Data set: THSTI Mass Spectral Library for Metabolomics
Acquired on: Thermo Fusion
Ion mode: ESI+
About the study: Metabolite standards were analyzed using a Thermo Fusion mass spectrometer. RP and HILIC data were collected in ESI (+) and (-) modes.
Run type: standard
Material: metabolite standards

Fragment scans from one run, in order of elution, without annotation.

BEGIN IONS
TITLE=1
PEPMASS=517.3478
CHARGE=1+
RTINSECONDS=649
449.3604 100
332.0286 5
325.8767 6
309.2051 9
189.9025 7
158.9649 7
90.9773 23
END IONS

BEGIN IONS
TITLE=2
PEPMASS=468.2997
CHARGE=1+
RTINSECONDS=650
422.2936 14
395.3057 10
394.2996 100
376.2888 52
END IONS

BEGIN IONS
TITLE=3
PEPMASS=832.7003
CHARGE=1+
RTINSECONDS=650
593.4281 4
406.3297 61
361.3298 4
360.3241 100
288.9224 42
220.9361 8
148.0749 4
90.9771 5
88.8818 4
85.9346 4
58.9292 4
END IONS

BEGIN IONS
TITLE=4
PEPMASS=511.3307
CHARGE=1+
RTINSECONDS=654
361.1920 7
343.1795 77
336.0959 4
325.1715 20
245.8676 3
242.2881 3
221.8908 3
221.0352 24
220.9369 4
217.0407 6
203.0228 100
202.0184 4
185.0125 34
178.0243 4
113.9341 4
108.1330 4
90.9775 15
68.0324 4
END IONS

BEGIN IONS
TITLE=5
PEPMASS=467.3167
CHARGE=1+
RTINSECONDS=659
422.2916 51
394.3013 100
336.3837 50
304.3058 47
234.1297 43
145.9102 51
138.0556 43
97.9639 44
90.9776 57
END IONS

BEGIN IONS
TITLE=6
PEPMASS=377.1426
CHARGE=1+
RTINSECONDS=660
293.2667 30
289.1137 34
232.9290 100
213.8501 35
188.8561 31
168.8497 28
131.0325 33
90.9772 53
88.8880 30
72.9230 37
END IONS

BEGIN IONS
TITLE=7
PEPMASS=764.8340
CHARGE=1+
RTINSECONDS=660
726.1446 4
479.9946 5
453.4071 4
415.3761 3
363.3253 3
327.7579 3
288.9221 100
274.1048 3
247.2203 3
240.7971 3
226.9537 4
220.9347 38
196.2455 3
193.0995 3
191.9153 3
158.9651 6
104.0156 3
103.8534 3
90.9775 16
END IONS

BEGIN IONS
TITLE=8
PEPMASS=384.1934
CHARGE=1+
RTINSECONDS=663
375.2509 30
295.8820 27
293.2693 28
221.2467 29
196.0228 29
127.0367 31
121.1019 60
114.0925 44
97.1020 41
95.0862 100
90.9775 40
89.0746 33
79.8867 26
END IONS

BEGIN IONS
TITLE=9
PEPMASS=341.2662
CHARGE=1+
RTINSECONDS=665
341.2664 100
286.8193 5
102.0922 6
90.9775 25
88.0765 22
80.9484 7
END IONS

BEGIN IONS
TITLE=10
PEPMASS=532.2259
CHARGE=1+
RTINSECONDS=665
497.8779 6
480.7589 6
378.8854 7
376.3211 13
360.3257 21
359.3129 9
358.3082 100
304.1713 6
301.2909 7
198.9667 8
195.2359 8
177.9391 6
172.8318 6
95.0863 8
90.9772 8
77.0155 5
END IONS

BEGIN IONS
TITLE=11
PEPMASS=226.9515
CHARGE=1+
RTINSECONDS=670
134.0976 3
95.0861 3
90.9769 100
END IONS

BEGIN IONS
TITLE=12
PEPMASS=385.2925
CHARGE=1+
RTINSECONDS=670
385.2927 100
235.0490 21
231.0537 7
218.0415 3
217.0385 90
203.0230 8
199.0278 15
185.0120 9
END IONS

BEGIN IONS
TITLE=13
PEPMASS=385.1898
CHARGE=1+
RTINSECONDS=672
235.0488 31
231.0553 5
230.7817 4
218.1039 3
217.0385 100
203.0234 6
199.0292 20
185.0139 12
167.0028 5
145.8649 3
135.9363 3
97.1020 6
68.0613 3
59.9274 4
END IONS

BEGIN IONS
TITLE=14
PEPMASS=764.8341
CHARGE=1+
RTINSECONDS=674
432.1282 4
370.3197 4
288.9224 100
270.2987 3
220.9350 42
183.0931 3
158.9649 9
90.9774 23
81.9907 4
64.0838 4
END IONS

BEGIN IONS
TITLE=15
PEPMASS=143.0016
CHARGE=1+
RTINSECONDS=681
136.8282 6
113.9645 8
105.0041 41
103.0744 5
102.9709 9
100.0249 22
86.9934 26
84.9604 100
72.9351 7
END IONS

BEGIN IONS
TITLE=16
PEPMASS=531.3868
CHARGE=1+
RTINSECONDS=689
531.3873 100
301.9568 1
291.9500 1
85.9282 1
72.9048 1
68.0052 1
67.0300 1
59.0426 4
END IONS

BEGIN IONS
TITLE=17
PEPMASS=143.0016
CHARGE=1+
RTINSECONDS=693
113.9644 7
109.8568 6
105.0039 12
100.0251 24
86.9934 11
84.9604 100
82.0145 6
76.0463 6
74.8928 6
END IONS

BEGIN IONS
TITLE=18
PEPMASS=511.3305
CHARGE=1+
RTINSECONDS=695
385.3108 5
361.1925 8
343.1792 87
342.8162 5
325.1714 26
318.8250 6
271.8774 5
259.0861 8
238.2842 5
221.0351 38
220.9360 19
217.0401 6
203.0228 100
198.9995 5
185.0136 37
156.1447 4
104.9183 6
91.0823 5
90.9771 14
67.0191 5
END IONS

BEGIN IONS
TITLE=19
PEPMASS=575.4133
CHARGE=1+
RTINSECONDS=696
575.4135 100
568.3780 5
542.2544 5
470.4607 4
456.0534 4
421.9178 4
385.2755 5
199.2452 4
90.9772 7
80.8796 4
79.0675 4
75.0147 3
END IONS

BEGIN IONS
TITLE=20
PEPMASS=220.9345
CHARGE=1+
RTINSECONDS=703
210.3854 5
207.3496 5
173.5243 100
126.6758 6
109.6166 6
90.9775 26
84.9600 37
81.0866 5
66.5082 5
60.5889 5
56.3734 5
54.1133 5
50.3453 5
END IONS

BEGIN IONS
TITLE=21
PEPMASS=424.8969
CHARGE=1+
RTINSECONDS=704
357.1475 7
287.2479 7
220.9342 51
177.7939 6
166.8781 5
116.0671 6
90.9774 100
89.1243 6
88.9183 6
72.9915 7
60.0221 5
END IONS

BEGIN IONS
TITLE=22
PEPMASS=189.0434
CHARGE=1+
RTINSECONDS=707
124.0621 4
94.1243 5
84.9599 100
83.0302 4
67.9377 4
END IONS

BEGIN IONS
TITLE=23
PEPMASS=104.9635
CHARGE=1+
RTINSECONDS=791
97.0122 5
95.0498 12
91.0576 100
90.9484 10
57.0792 5
END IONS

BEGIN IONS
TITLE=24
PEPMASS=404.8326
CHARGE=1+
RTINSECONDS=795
403.1004 64
393.2419 73
362.8252 100
345.2629 69
253.0198 64
214.1178 58
112.8597 62
110.0658 53
END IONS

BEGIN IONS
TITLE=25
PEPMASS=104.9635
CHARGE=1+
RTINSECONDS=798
100.1371 4
96.9960 25
95.0499 8
95.0167 16
93.0371 9
91.0576 100
90.9479 27
82.9035 4
81.0010 16
END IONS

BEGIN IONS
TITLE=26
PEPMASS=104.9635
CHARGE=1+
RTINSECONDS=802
103.0551 5
96.9960 19
95.0497 9
95.0165 10
93.0373 5
91.0576 100
90.9479 30
81.0008 8
53.8959 4
END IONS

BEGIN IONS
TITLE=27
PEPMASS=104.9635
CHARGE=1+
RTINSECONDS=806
96.9960 26
95.0498 9
95.0167 29
93.0375 8
91.0576 100
90.9480 32
81.0010 17
57.9841 5
53.0579 4
END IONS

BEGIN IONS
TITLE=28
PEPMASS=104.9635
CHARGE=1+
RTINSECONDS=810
96.9959 18
95.0498 6
95.0167 23
93.0374 8
91.0576 100
90.9485 34
90.9455 7
84.8834 5
81.0010 19
END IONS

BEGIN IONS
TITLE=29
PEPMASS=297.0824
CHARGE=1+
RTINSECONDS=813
283.0325 100
267.0011 38
168.1696 24
138.8991 19
86.9399 19
60.9973 22
END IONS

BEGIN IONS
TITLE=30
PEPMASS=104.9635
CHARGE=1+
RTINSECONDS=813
96.9960 24
95.0498 8
95.0167 17
93.0375 15
91.0576 100
90.9485 23
81.0009 8
END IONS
